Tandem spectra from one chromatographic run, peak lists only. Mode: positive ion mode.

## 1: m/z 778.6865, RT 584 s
mz = 193.017 221.048 237.043 461.292 473.329 479.409 505.424 507.446 521.454 522.524 533.444 549.487 563.504 577.520 725.617 743.624 760.646 761.639 778.687
abundance = 0.01 0.06 0.01 0.02 0.10 0.12 0.17 0.02 0.03 0.01 0.01 0.09 0.01 0.57 0.03 0.33 0.01 0.05 1.00

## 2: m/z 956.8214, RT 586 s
mz = 59.064 88.114 605.525 610.490 637.515 657.540 675.537 794.777 794.816 871.664 871.695 873.691 874.697 896.539 896.594 898.692 921.769 921.840 939.730 939.760 942.714 956.814
abundance = 0.01 0.07 0.01 0.01 0.01 0.01 0.01 0.01 0.01 0.02 0.02 0.02 0.21 0.01 0.01 0.04 0.01 0.01 0.01 0.01 0.01 1.00

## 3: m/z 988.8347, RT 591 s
mz = 88.113 599.499 599.525 625.512 631.486 649.523 677.552 821.506 823.688 824.679 824.709 893.503 893.529 903.715 907.532 953.597 970.679 971.619 971.664 971.747 971.799 988.828
abundance = 0.13 0.01 0.01 0.01 0.01 0.01 0.01 0.01 0.01 0.04 0.01 0.01 0.01 0.02 0.06 0.04 0.01 0.01 0.01 0.01 0.02 1.00

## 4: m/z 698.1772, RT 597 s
mz = 521.147 550.180 594.165 638.156 656.167 698.178
abundance = 0.12 0.03 0.16 1.00 0.06 0.50

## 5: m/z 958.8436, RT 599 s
mz = 88.113 102.131 337.276 599.496 611.505 623.488 625.523 637.518 649.517 873.698 876.709 900.710 941.761 949.739
abundance = 0.05 0.02 0.02 0.06 0.04 0.02 0.02 0.08 0.03 0.04 1.00 0.13 0.06 0.02

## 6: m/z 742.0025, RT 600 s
mz = 576.849 577.855 659.929 742.007
abundance = 0.01 0.30 0.15 1.00

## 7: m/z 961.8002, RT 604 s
mz = 59.063 88.113 521.446 602.516 876.708 901.689 902.694 903.733 903.769 917.709 926.786 926.822 944.796 952.739 961.797
abundance = 0.04 0.01 0.01 0.01 0.09 0.11 0.01 0.02 0.01 0.01 0.01 0.01 0.01 0.01 1.00

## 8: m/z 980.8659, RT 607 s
mz = 88.113 102.128 291.238 429.076 430.384 504.117 603.544 655.502 927.786 945.799 963.703 963.741 963.787 977.711 980.860
abundance = 0.01 0.22 0.01 0.01 0.01 0.01 0.01 0.01 0.01 0.01 0.02 0.04 0.01 0.01 1.00

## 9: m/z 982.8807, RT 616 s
mz = 88.114 100.113 102.128 965.725 982.873
abundance = 0.01 0.01 0.22 0.03 1.00

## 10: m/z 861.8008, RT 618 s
mz = 339.291 561.487 562.490 563.503 564.505 565.525 566.520 574.488 575.501 576.506 577.521 578.520 587.500 588.506 589.522 590.522 601.519 602.522 603.534 604.539 843.831 844.745
abundance = 0.12 0.50 1.00 0.46 0.90 0.10 0.24 0.20 0.27 0.62 0.16 0.29 0.31 0.83 0.09 0.16 0.18 0.41 0.37 0.94 0.21 0.29

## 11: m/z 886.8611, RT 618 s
mz = 263.236 339.287 563.498 573.485 575.502 577.516 587.503 589.518 591.533 599.502 601.518 603.531 613.516 615.530 627.536 851.745 868.848 869.757
abundance = 0.03 0.03 0.05 0.03 0.07 0.06 0.55 1.00 0.17 0.54 0.47 0.09 0.10 0.04 0.03 0.05 0.08 0.39

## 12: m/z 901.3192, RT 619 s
mz = 287.237 288.240 314.279 339.290 340.291 576.507 577.515 578.522 579.525 580.526 596.859 600.506 601.509 602.518 603.529 604.532 626.521 627.523 628.531 883.764 884.773 901.321
abundance = 0.06 0.07 0.06 0.06 0.06 0.11 0.38 0.88 1.00 0.35 0.07 0.20 0.31 0.15 0.09 0.06 0.21 0.38 0.15 0.28 0.24 0.17

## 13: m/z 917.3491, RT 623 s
mz = 611.880 612.884 613.890 614.896 914.412 917.343
abundance = 0.23 1.00 0.76 0.15 0.02 0.93

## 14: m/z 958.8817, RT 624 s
mz = 60.084 102.128 958.876
abundance = 0.01 0.35 1.00

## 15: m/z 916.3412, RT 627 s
mz = 610.873 611.878 612.885 613.891 614.894 916.338
abundance = 0.04 0.44 0.39 0.15 0.02 1.00

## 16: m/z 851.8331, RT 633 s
mz = 239.238 549.488 550.491 551.503 552.506 577.519 578.522 579.534 580.536 606.554 834.764
abundance = 0.02 0.04 0.08 0.47 0.72 0.64 1.00 0.02 0.05 0.03 0.04

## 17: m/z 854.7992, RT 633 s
mz = 265.254 523.480 524.476 525.480 549.478 550.520 551.504 552.506 553.509 554.513 555.518 577.519 578.523 579.526 580.528 581.536 582.538 583.547 606.541 608.560 696.590 854.798
abundance = 0.01 0.01 0.01 0.01 0.02 0.01 0.04 0.07 0.14 0.12 0.08 0.04 0.11 0.19 0.26 0.20 0.01 0.01 0.01 0.01 0.01 1.00

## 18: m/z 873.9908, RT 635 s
mz = 252.274 265.272 266.259 369.352 369.372 573.491 574.476 574.502 574.601 575.507 576.504 578.523 591.519 599.515 600.503 601.524 602.509 602.532 603.537 856.729 856.760 856.841
abundance = 0.12 0.10 0.10 0.61 0.12 0.26 0.22 0.34 0.71 0.73 1.00 0.36 0.17 0.38 0.88 0.15 0.12 0.29 0.27 0.57 0.37 0.62

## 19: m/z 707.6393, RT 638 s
mz = 59.063 184.074 383.361 384.368 385.368 386.377 707.642
abundance = 0.30 0.02 0.07 0.03 0.08 0.02 1.00

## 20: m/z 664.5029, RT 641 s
mz = 135.116 147.118 161.137 243.210 367.332 369.351 495.257 496.278 551.323 552.324 552.341 608.395 608.420 629.536 647.532 647.557
abundance = 0.03 0.04 0.02 0.04 0.04 1.00 0.03 0.05 0.03 0.04 0.02 0.07 0.03 0.18 0.03 0.05

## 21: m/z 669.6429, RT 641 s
mz = 147.117 161.131 162.135 244.212 369.350 370.355 371.358 372.362
abundance = 0.02 0.02 0.03 0.02 0.26 0.79 1.00 0.45

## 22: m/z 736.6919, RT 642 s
mz = 88.077 88.113 116.144 179.001 367.169 368.177 369.346 431.279 669.711 671.578 683.570 701.570 718.688 719.568 719.591 719.721 719.752 736.690
abundance = 0.05 0.66 0.03 0.04 0.03 0.02 0.03 0.05 0.02 0.03 0.04 0.19 0.02 0.01 0.05 0.02 0.03 1.00

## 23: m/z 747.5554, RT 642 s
mz = 135.117 147.118 149.132 161.135 163.153 175.148 184.071 201.164 203.175 215.182 219.210 243.209 257.223 273.258 287.279 319.195 369.351 379.213 729.798 747.558
abundance = 0.01 0.01 0.01 0.02 0.01 0.01 0.01 0.01 0.01 0.01 0.01 0.01 0.01 0.01 0.01 0.21 0.23 0.09 0.01 1.00

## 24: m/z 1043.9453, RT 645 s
mz = 182.089 183.076 243.211 369.352 613.479 615.487 675.585 857.780 883.751 884.774 885.772 894.659 948.627 948.660 961.788 962.640 962.660 978.659 1008.731 1025.999 1040.407 1043.949
abundance = 0.02 0.05 0.02 0.30 0.08 0.02 0.03 0.02 0.07 0.07 0.13 0.03 0.05 0.02 0.02 0.02 0.03 0.02 0.06 0.02 0.02 1.00

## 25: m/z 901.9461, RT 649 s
mz = 578.517 579.542 580.538 600.601 601.516 602.523 602.622 603.513 603.528 603.569 604.500 604.532 604.644 605.548 627.553 628.520 628.553 629.557 883.785 884.773 884.857 884.894
abundance = 0.20 0.08 0.08 0.06 0.54 1.00 0.61 0.09 0.30 0.06 0.07 0.69 0.07 0.07 0.10 0.09 0.07 0.08 0.14 0.26 0.14 0.11

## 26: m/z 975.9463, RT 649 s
mz = 88.113 89.116 369.354 370.357 873.774 874.758 874.796 909.812 958.845
abundance = 1.00 0.10 0.04 0.04 0.07 0.08 0.08 0.04 0.04

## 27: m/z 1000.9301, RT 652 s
mz = 88.113 102.127 350.335 350.342 369.354 689.620 689.645 689.666 936.791 983.846 983.890 984.007 1000.918
abundance = 0.11 0.01 0.01 0.01 0.01 0.02 0.02 0.01 0.02 0.03 0.02 0.02 1.00

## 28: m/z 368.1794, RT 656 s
mz = 88.113 127.088 130.155 143.085 147.115 186.999 189.167 205.187 223.139 243.220 280.089 281.097 281.114 281.169 323.964 351.232 368.184
abundance = 1.00 0.18 0.09 0.05 0.05 0.16 0.06 0.06 0.18 0.25 0.13 0.54 0.20 0.13 0.36 0.15 0.81

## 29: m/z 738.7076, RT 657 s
mz = 88.113 180.003 334.170 361.271 369.173 369.357 395.381 432.288 433.277 439.387 450.424 483.229 521.461 580.539 678.521 685.571 703.496 703.581 703.740 721.485 721.575 738.707
abundance = 0.32 0.02 0.01 0.03 0.01 0.04 0.01 0.02 0.07 0.02 0.02 0.01 0.01 0.16 0.03 0.02 0.01 0.17 0.03 0.05 0.02 1.00

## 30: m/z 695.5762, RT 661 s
mz = 327.228 369.352 370.355 398.388 579.535 580.539 678.526 695.567
abundance = 0.04 0.07 0.11 0.02 0.02 0.92 0.02 1.00

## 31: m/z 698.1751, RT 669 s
mz = 398.389 521.139 579.140 594.172 638.159 656.164 698.180
abundance = 0.03 0.10 0.02 0.14 1.00 0.05 0.48

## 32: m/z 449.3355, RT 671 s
mz = 59.063 88.114 89.118 102.129 207.084 308.199 348.209 366.176 366.213 389.037 389.232 407.383 414.352
abundance = 1.00 0.07 0.02 0.11 0.03 0.03 0.03 0.04 0.03 0.02 0.02 0.05 0.05

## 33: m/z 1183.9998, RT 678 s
mz = 429.372 430.380 445.367 503.419 602.516 604.546 884.775 1183.997
abundance = 0.49 0.01 0.23 0.02 0.01 0.01 0.02 1.00

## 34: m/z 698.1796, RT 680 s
mz = 521.140 594.170 638.157 656.172 698.179
abundance = 0.10 0.17 1.00 0.06 0.50

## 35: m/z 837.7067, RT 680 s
mz = 407.329 451.352 452.364 453.370 564.558 654.613 673.587 717.458 777.489 777.750 778.608 820.833 837.702
abundance = 0.02 0.01 0.02 0.38 0.01 0.01 0.01 0.01 0.02 0.01 0.03 0.02 1.00

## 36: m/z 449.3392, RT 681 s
mz = 59.063 88.114 102.128 103.135 221.044 320.209 347.164 366.209 366.248 386.345 389.209 389.256 432.356 449.338
abundance = 0.57 0.06 0.06 0.02 0.01 0.02 0.02 0.04 0.03 0.01 0.02 0.02 0.01 1.00

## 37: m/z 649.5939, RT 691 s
mz = 88.113 135.113 145.105 149.129 367.342 529.176 562.401 649.590
abundance = 0.09 0.02 0.03 0.02 0.01 0.01 0.60 1.00

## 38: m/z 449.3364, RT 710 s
mz = 59.063 102.130 348.172 366.123 366.171 366.190 366.228 366.255 387.080 414.297 449.341
abundance = 0.44 0.02 0.01 0.01 0.01 0.02 0.01 0.01 0.01 0.01 1.00

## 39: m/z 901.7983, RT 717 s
mz = 533.448 578.524 600.502 601.513 602.521 603.533 604.535 628.535 884.612 884.779 901.800
abundance = 0.01 0.01 0.01 0.09 0.19 0.05 0.11 0.01 0.01 0.05 1.00

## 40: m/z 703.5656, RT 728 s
mz = 184.073 195.099 247.129 317.208 319.222 335.220 407.332 551.444 563.443 603.473 614.464 615.474 632.477 685.551 686.554 703.562
abundance = 0.05 0.01 0.01 0.02 0.01 0.04 0.01 0.01 0.03 0.01 0.02 0.12 0.02 0.13 0.02 1.00

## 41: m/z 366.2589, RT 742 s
mz = 88.113 201.046 223.110 279.094 282.182 283.176 324.191 331.250 366.260
abundance = 0.75 0.09 0.04 1.00 0.03 0.03 0.02 0.04 0.24

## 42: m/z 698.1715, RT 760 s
mz = 521.138 579.142 594.167 638.156 656.166 698.178
abundance = 0.12 0.02 0.18 1.00 0.06 0.51

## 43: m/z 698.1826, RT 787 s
mz = 521.138 594.168 638.153 656.166 698.177
abundance = 0.11 0.17 1.00 0.04 0.48

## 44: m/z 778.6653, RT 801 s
mz = 116.144 193.017 221.048 237.044 461.292 473.330 489.324 491.340 713.580 725.611 743.621 760.652 761.631 778.657
abundance = 0.04 0.03 0.16 0.03 0.06 0.26 0.03 0.02 0.03 0.10 0.89 0.03 0.10 1.00

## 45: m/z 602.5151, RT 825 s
mz = 88.113 212.118 417.254 525.216 602.516
abundance = 0.52 0.01 0.01 0.03 1.00

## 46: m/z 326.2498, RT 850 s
mz = 84.083 88.113 89.117 102.128 107.969 127.089 181.016 183.110 199.148 224.107 225.120 239.152 243.186 265.958 265.991 266.149 266.189 266.986 284.158 284.196 309.148 309.228
abundance = 0.03 1.00 0.08 0.05 0.03 0.04 0.03 0.03 0.02 0.04 0.03 0.08 0.03 0.08 0.06 0.05 0.03 0.03 0.04 0.05 0.03 0.13

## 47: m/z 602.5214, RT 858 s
mz = 88.113 212.120 384.316 525.220 537.252 602.517
abundance = 0.45 0.02 0.02 0.04 0.01 1.00

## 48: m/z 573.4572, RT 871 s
mz = 59.063 88.114 102.125 182.163 252.978 415.267 453.175 490.263 513.179 538.326
abundance = 1.00 0.08 0.04 0.04 0.05 0.06 0.08 0.09 0.09 0.11

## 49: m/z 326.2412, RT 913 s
mz = 84.083 88.113 89.116 102.128 107.967 127.087 154.091 197.119 199.146 223.978 224.108 225.089 239.148 243.168 265.956 265.989 267.130 284.162 284.194 309.196 309.226 326.246
abundance = 0.04 1.00 0.06 0.04 0.05 0.04 0.02 0.03 0.03 0.05 0.03 0.03 0.09 0.03 0.08 0.11 0.04 0.08 0.04 0.04 0.14 0.93

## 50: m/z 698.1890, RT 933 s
mz = 521.139 579.137 594.166 638.158 656.166
abundance = 0.13 0.02 0.19 1.00 0.05

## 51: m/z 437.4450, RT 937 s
mz = 88.113 102.128 149.023 150.028 167.034 280.164 350.182 350.214 350.341 354.210 354.233 377.197 377.244 391.282 392.287 419.267 420.325 437.444
abundance = 1.00 0.07 0.32 0.12 0.04 0.07 0.05 0.06 0.16 0.05 0.04 0.14 0.21 0.07 0.53 0.02 0.04 0.78

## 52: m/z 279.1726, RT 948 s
mz = 54.988 88.113 98.976 121.029 149.023 158.012 158.996 159.033 173.051 201.046 205.085 218.937 219.017 219.054 219.090
abundance = 0.02 0.22 1.00 0.03 0.68 0.05 0.47 0.73 0.03 0.26 0.07 0.02 0.03 0.23 0.18

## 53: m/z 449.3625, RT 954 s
mz = 59.063 366.209
abundance = 1.00 0.02

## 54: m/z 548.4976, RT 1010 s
mz = 88.113 102.129 107.050 149.059 163.110 167.070 205.123 219.176 317.104 419.351 475.414 489.250 531.480 548.504
abundance = 0.04 0.05 0.17 0.43 0.05 0.20 0.03 0.02 0.02 0.90 1.00 0.06 0.16 0.95

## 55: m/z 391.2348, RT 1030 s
mz = 71.087 113.133 149.023 167.034 261.149 279.160
abundance = 0.03 0.02 1.00 0.12 0.02 0.07

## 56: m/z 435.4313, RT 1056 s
mz = 59.062 84.083 88.113 89.117 102.126 127.083 334.186 334.221 348.200 348.335 352.148 352.165 352.200 352.229 355.291 393.261 400.337 417.333 418.343 435.432
abundance = 0.04 0.12 1.00 0.03 0.04 0.04 0.10 0.09 0.09 0.07 0.03 0.04 0.88 0.22 0.06 0.07 0.08 0.24 0.06 0.89

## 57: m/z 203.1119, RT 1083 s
mz = 71.953 82.999 84.997 101.009 101.954 101.974 102.961 111.005 125.020 128.953 143.021 143.055 145.094 151.079 161.963 162.008 173.116 185.092 186.116 186.131 188.128 203.112
abundance = 0.03 0.95 0.03 1.00 0.07 0.03 0.08 0.08 0.07 0.06 0.20 0.96 0.03 0.06 0.07 0.02 0.03 0.02 0.06 0.04 0.04 0.36

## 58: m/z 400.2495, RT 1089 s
mz = 74.098 88.113 220.920 256.963 257.971 271.154 279.934 338.970 339.970 339.993 341.090 355.109 383.280 400.249
abundance = 0.03 1.00 0.02 0.04 0.03 0.06 0.03 0.04 0.15 0.04 0.05 0.04 0.11 0.50

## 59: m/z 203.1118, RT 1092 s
mz = 82.998 98.970 101.009 101.951 102.972 111.001 118.088 128.952 143.012 143.020 143.036 143.056 161.071 203.113
abundance = 0.79 0.02 0.59 0.04 0.05 0.04 0.02 0.05 0.04 0.07 0.08 1.00 0.07 0.65

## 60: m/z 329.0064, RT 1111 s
mz = 80.974 88.114 98.985 102.130 162.931 174.992 176.988 180.975 198.918 247.004 251.000 252.997 269.144 270.144 329.005
abundance = 0.03 0.03 0.98 0.02 0.04 0.35 0.18 0.03 0.02 0.05 0.17 0.35 0.04 0.06 1.00

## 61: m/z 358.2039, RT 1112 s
mz = 98.976 152.061 196.918 229.041 247.051 256.964 297.990 313.143 341.093 358.202
abundance = 0.02 0.04 0.03 0.05 0.02 0.37 0.02 0.03 1.00 0.13

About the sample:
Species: Homo sapiens
Study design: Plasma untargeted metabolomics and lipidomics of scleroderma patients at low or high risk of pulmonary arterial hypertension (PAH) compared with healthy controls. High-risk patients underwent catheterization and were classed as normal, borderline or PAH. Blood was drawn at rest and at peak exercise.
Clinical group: healthy control
Material: plasma
Method: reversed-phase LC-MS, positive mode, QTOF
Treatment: peak exercise
Study: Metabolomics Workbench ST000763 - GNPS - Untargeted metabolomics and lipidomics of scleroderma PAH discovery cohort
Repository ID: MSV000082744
